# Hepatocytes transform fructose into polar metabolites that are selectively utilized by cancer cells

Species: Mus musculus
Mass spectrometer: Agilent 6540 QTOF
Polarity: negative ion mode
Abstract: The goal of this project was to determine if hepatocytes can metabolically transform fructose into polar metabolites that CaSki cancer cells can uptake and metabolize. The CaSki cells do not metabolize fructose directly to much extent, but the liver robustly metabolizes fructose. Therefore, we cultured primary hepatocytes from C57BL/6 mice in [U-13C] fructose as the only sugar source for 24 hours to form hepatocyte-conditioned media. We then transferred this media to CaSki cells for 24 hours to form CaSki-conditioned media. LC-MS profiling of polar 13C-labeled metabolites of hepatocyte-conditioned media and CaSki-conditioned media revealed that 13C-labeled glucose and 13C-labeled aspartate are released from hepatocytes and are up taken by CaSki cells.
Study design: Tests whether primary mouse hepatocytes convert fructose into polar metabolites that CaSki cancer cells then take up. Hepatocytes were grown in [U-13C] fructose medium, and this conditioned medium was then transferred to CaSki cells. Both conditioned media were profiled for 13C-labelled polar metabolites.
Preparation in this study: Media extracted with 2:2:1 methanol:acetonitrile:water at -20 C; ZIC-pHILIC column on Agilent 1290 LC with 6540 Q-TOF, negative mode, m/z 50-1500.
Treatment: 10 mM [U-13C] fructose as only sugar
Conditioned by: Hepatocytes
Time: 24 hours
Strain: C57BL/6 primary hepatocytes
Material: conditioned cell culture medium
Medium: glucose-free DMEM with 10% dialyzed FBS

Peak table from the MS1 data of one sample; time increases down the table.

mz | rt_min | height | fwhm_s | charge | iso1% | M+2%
564.939 | 14.18 | 7.6e2 | 25 | - | - | -
212.974 | 14.20 | 2.4e3 | 21 | - | - | -
120.995 | 14.20 | 7.0e2 | 39 | - | - | -
140.986 | 14.22 | 9.1e2 | 13 | - | - | -
149.010 | 14.23 | 1.1e3 | 45 | - | - | -
241.000 | 14.23 | 9.8e2 | 37 | - | - | -
208.020 | 14.23 | 7.7e2 | 66 | - | - | -
351.929 | 14.27 | 1.1e3 | 7 | - | - | -
438.974 | 14.28 | 8.3e2 | 6 | - | - | -
111.010 | 14.32 | 1.0e3 | 34 | - | - | -
230.992 | 14.32 | 1.0e3 | 24 | - | - | -
252.939 | 14.32 | 7.9e2 | 9 | - | - | -
488.966 | 14.32 | 7.4e2 | 64 | - | - | -
131.085 | 14.35 | 2.7e3 | 15 | - | - | -
193.024 | 14.35 | 1.8e3 | 49 | - | - | -
548.872 | 14.35 | 1.5e3 | 15 | - | - | -
178.010 | 14.35 | 9.7e2 | 75 | - | - | -
282.988 | 14.35 | 7.2e2 | 8 | - | - | -
351.821 | 14.37 | 8.9e2 | 7 | - | - | -
173.009 | 14.37 | 8.5e2 | 21 | - | - | -
283.267 | 14.37 | 8.2e2 | 12 | - | - | -
372.905 | 14.38 | 1.1e3 | 57 | - | - | -
151.000 | 14.42 | 8.5e2 | 38 | - | - | -
176.962 | 14.45 | 2.2e3 | 43 | - | - | -
290.995 | 14.47 | 7.5e2 | 15 | - | - | -
548.872 | 14.48 | 1.5e3 | 86 | - | - | -
196.975 | 14.50 | 1.2e3 | 12 | - | - | -
147.031 | 14.50 | 8.6e2 | 10 | - | - | -
225.007 | 14.52 | 1.8e3 | 36 | - | - | -
351.931 | 14.52 | 1.3e3 | 5 | - | - | -
348.871 | 14.52 | 6.9e2 | 14 | - | - | -
444.978 | 14.55 | 1.2e3 | 56 | - | - | -
346.857 | 14.55 | 8.0e2 | 8 | - | - | -
194.872 | 14.55 | 7.5e2 | 29 | - | - | -
900.801 | 14.55 | 7.5e2 | 32 | - | - | -
114.938 | 14.57 | 8.1e2 | 22 | - | - | -
350.320 | 14.58 | 1.3e3 | 17 | - | - | -
351.926 | 14.58 | 1.3e3 | 15 | - | - | -
200.957 | 14.58 | 1.1e3 | 21 | - | - | -
239.985 | 14.62 | 1.2e3 | 13 | - | - | -
117.016 | 14.62 | 1.1e3 | 11 | - | - | -
330.911 | 14.62 | 7.4e2 | 55 | - | - | -
392.878 | 14.63 | 1.3e3 | 9 | - | - | -
330.907 | 14.63 | 7.3e2 | 20 | - | - | -
255.235 | 14.67 | 1.5e3 | 7 | - | - | -
252.942 | 14.67 | 9.1e2 | 13 | - | - | -
430.290 | 14.68 | 1.3e3 | 73 | - | - | -
194.931 | 14.68 | 1.3e3 | 37 | - | - | -
351.816 | 14.68 | 1.2e3 | 29 | 2 | 50 | -
90.974 | 14.68 | 6.8e2 | 18 | - | - | -
191.135 | 14.72 | 1.9e3 | 8 | - | - | -
196.943 | 14.73 | 1.9e3 | 11 | - | - | -
158.995 | 14.73 | 1.3e3 | 53 | - | - | -
234.929 | 14.73 | 1.2e3 | 7 | - | - | -
357.030 | 14.75 | 1.7e3 | 13 | - | - | -
590.822 | 14.75 | 1.3e3 | 12 | - | - | -
240.999 | 14.75 | 1.0e3 | 51 | - | - | -
346.816 | 14.75 | 9.3e2 | 11 | - | - | -
95.981 | 14.75 | 7.3e2 | 6 | - | - | -
394.982 | 14.77 | 2.0e3 | 7 | - | - | -
125.902 | 14.77 | 9.4e2 | 39 | - | - | -
150.997 | 14.77 | 6.8e2 | 23 | - | - | -
253.995 | 14.77 | 6.8e2 | 10 | - | - | -
392.879 | 14.80 | 1.2e3 | 8 | - | - | -
173.007 | 14.80 | 9.2e2 | 19 | - | - | -
702.856 | 14.82 | 1.6e3 | 58 | - | - | -
255.238 | 14.82 | 1.3e3 | 16 | - | - | -
112.939 | 14.82 | 1.2e3 | 47 | - | - | -
346.872 | 14.82 | 1.0e3 | 19 | - | - | -
351.932 | 14.82 | 1.0e3 | 15 | - | - | -
140.983 | 14.85 | 1.3e3 | 12 | - | - | -
149.011 | 14.87 | 9.6e2 | 53 | - | - | -
107.937 | 14.87 | 7.9e2 | 86 | - | - | -
160.947 | 14.87 | 7.3e2 | 7 | - | - | -
288.905 | 14.87 | 6.9e2 | 14 | - | - | -
328.910 | 14.88 | 1.3e3 | 53 | - | - | -
246.961 | 14.88 | 1.2e3 | 9 | - | - | -
448.894 | 14.88 | 1.0e3 | 29 | - | - | -
294.182 | 14.88 | 7.0e2 | 20 | - | - | -
252.938 | 14.90 | 1.0e3 | 20 | - | - | -
372.910 | 14.90 | 9.4e2 | 11 | - | - | -
245.883 | 14.90 | 8.2e2 | 48 | - | - | -
564.932 | 14.90 | 8.0e2 | 29 | - | - | -
329.033 | 14.92 | 1.3e3 | 14 | - | - | -
158.993 | 14.92 | 1.1e3 | 11 | - | - | -
230.993 | 14.92 | 9.8e2 | 25 | - | - | -
117.017 | 14.92 | 8.5e2 | 11 | - | - | -
252.998 | 14.93 | 8.5e2 | 14 | - | - | -
550.840 | 14.93 | 7.6e2 | 24 | - | - | -
726.804 | 14.95 | 1.2e3 | 40 | - | - | -
290.994 | 14.95 | 7.2e2 | 7 | - | - | -
118.997 | 14.97 | 7.8e2 | 17 | - | - | -
282.995 | 14.98 | 8.7e2 | 7 | - | - | -
114.937 | 15.00 | 6.8e2 | 28 | - | - | -
200.954 | 15.02 | 1.2e3 | 7 | - | - | -
115.005 | 15.03 | 1.1e3 | 73 | - | - | -
280.991 | 15.05 | 1.1e3 | 17 | - | - | -
230.988 | 15.05 | 9.9e2 | 29 | - | - | -
171.000 | 15.05 | 7.4e2 | 39 | - | - | -
117.017 | 15.07 | 9.6e2 | 7 | - | - | -
374.882 | 15.07 | 7.8e2 | 85 | - | - | -
225.003 | 15.07 | 6.8e2 | 10 | - | - | -
514.939 | 15.08 | 8.3e2 | 15 | - | - | -
340.986 | 15.08 | 7.7e2 | 24 | - | - | -
212.973 | 15.08 | 7.6e2 | 17 | - | - | -
176.963 | 15.10 | 1.8e3 | 14 | - | - | -
338.976 | 15.10 | 1.6e3 | 15 | - | - | -
234.933 | 15.10 | 1.3e3 | 46 | - | - | -
282.988 | 15.10 | 8.5e2 | 8 | - | - | -
253.002 | 15.12 | 1.8e3 | 20 | - | - | -
351.816 | 15.12 | 8.3e2 | 6 | - | - | -
430.295 | 15.13 | 1.1e3 | 15 | - | - | -
112.986 | 15.13 | 7.6e2 | 52 | - | - | -
173.004 | 15.22 | 8.3e2 | 8 | - | - | -
318.862 | 15.23 | 2.1e3 | 12 | - | - | -
147.032 | 15.25 | 9.0e2 | 57 | - | - | -
144.979 | 15.28 | 1.6e3 | 110 | - | - | -
111.008 | 15.28 | 1.6e3 | 30 | - | - | -
200.958 | 15.28 | 1.1e3 | 70 | - | - | -
234.929 | 15.30 | 1.4e3 | 9 | - | - | -
118.997 | 15.32 | 1.0e3 | 8 | - | - | -
351.818 | 15.32 | 7.3e2 | 11 | - | - | -
252.937 | 15.33 | 1.1e3 | 37 | - | - | -
255.236 | 15.35 | 1.6e3 | 57 | - | - | -
372.970 | 15.37 | 6.8e2 | 8 | - | - | -
562.884 | 15.38 | 8.0e2 | 10 | - | - | -
196.868 | 15.42 | 6.8e2 | 13 | - | - | -
444.981 | 15.45 | 7.0e2 | 6 | - | - | -
350.316 | 15.47 | 1.1e3 | 20 | - | - | -
562.878 | 15.47 | 1.1e3 | 163 | - | - | -
286.974 | 15.48 | 1.6e3 | 6 | - | - | -
283.269 | 15.48 | 9.3e2 | 17 | - | - | -
328.906 | 15.50 | 1.3e3 | 21 | - | - | -
982.005 | 15.50 | 9.1e2 | 82 | - | - | -
346.819 | 15.52 | 8.9e2 | 10 | - | - | -
550.841 | 15.52 | 8.5e2 | 15 | - | - | -
234.932 | 15.53 | 1.3e3 | 19 | - | - | -
351.812 | 15.55 | 7.2e2 | 16 | - | - | -
241.000 | 15.57 | 1.1e3 | 11 | - | - | -
103.005 | 15.57 | 1.0e3 | 109 | - | - | -
245.882 | 15.57 | 8.3e2 | 23 | - | - | -
115.004 | 15.57 | 7.7e2 | 16 | - | - | -
196.943 | 15.58 | 1.6e3 | 39 | - | - | -
346.871 | 15.58 | 7.7e2 | 9 | - | - | -
348.875 | 15.58 | 7.0e2 | 28 | - | - | -
191.134 | 15.60 | 1.8e3 | 24 | - | - | -
444.977 | 15.60 | 1.0e3 | 54 | - | - | -
280.994 | 15.62 | 1.2e3 | 8 | - | - | -
514.944 | 15.62 | 6.9e2 | 12 | - | - | -
342.310 | 15.63 | 1.6e3 | 65 | - | - | -
138.989 | 15.67 | 2.3e3 | 7 | - | - | -
726.808 | 15.67 | 9.5e2 | 25 | - | - | -
294.183 | 15.67 | 7.1e2 | 8 | - | - | -
274.893 | 15.68 | 1.8e3 | 14 | - | - | -
158.996 | 15.70 | 1.5e3 | 44 | - | - | -
96.971 | 15.72 | 2.2e3 | 45 | - | - | -
274.885 | 15.73 | 2.1e3 | 18 | - | - | -
194.932 | 15.73 | 1.1e3 | 22 | - | - | -
550.841 | 15.73 | 9.4e2 | 53 | - | - | -
238.925 | 15.75 | 9.1e2 | 5 | - | - | -
268.998 | 15.77 | 2.4e3 | 27 | 1 | 19 | -
328.907 | 15.77 | 1.1e3 | 7 | - | - | -
444.981 | 15.77 | 8.1e2 | 6 | - | - | -
488.967 | 15.78 | 7.8e2 | 25 | - | - | -
173.107 | 15.80 | 1.8e3 | 15 | - | - | -
158.995 | 15.80 | 1.6e3 | 21 | - | - | -
230.989 | 15.80 | 1.1e3 | 16 | - | - | -
490.973 | 15.83 | 1.1e3 | 13 | - | - | -
173.006 | 15.83 | 7.1e2 | 7 | - | - | -
115.007 | 15.85 | 7.1e2 | 6 | - | - | -
350.320 | 15.87 | 1.1e3 | 12 | - | - | -
346.868 | 15.87 | 8.5e2 | 10 | - | - | -
346.874 | 15.88 | 8.4e2 | 25 | - | - | -
564.935 | 15.88 | 7.0e2 | 21 | - | - | -
96.970 | 15.90 | 2.4e3 | 6 | - | - | -
282.991 | 15.90 | 7.8e2 | 12 | - | - | -
324.979 | 15.92 | 1.7e3 | 9 | - | - | -
255.235 | 15.93 | 1.4e3 | 14 | - | - | -
438.974 | 15.93 | 9.5e2 | 50 | - | - | -
160.950 | 15.95 | 9.9e2 | 10 | - | - | -
170.998 | 15.95 | 8.2e2 | 75 | - | - | -
448.895 | 15.97 | 1.0e3 | 33 | - | - | -
366.988 | 16.03 | 2.9e3 | 73 | - | - | -
548.870 | 16.03 | 1.3e3 | 77 | - | - | -
238.929 | 16.03 | 9.8e2 | 14 | - | - | -
193.021 | 16.03 | 8.5e2 | 9 | - | - | -
328.911 | 16.05 | 1.4e3 | 33 | - | - | -
256.940 | 16.05 | 8.4e2 | 14 | - | - | -
283.268 | 16.05 | 7.1e2 | 28 | - | - | -
149.011 | 16.07 | 9.3e2 | 28 | - | - | -
245.881 | 16.07 | 8.5e2 | 14 | - | - | -
115.005 | 16.07 | 7.5e2 | 22 | - | - | -
125.901 | 16.07 | 7.4e2 | 11 | - | - | -
96.972 | 16.08 | 2.4e3 | 138 | - | - | -
140.984 | 16.10 | 1.2e3 | 90 | - | - | -
112.939 | 16.10 | 1.1e3 | 112 | - | - | -
430.292 | 16.10 | 9.8e2 | 24 | - | - | -
514.940 | 16.10 | 9.6e2 | 18 | - | - | -
147.033 | 16.10 | 9.5e2 | 14 | - | - | -
193.024 | 16.12 | 1.3e3 | 15 | - | - | -
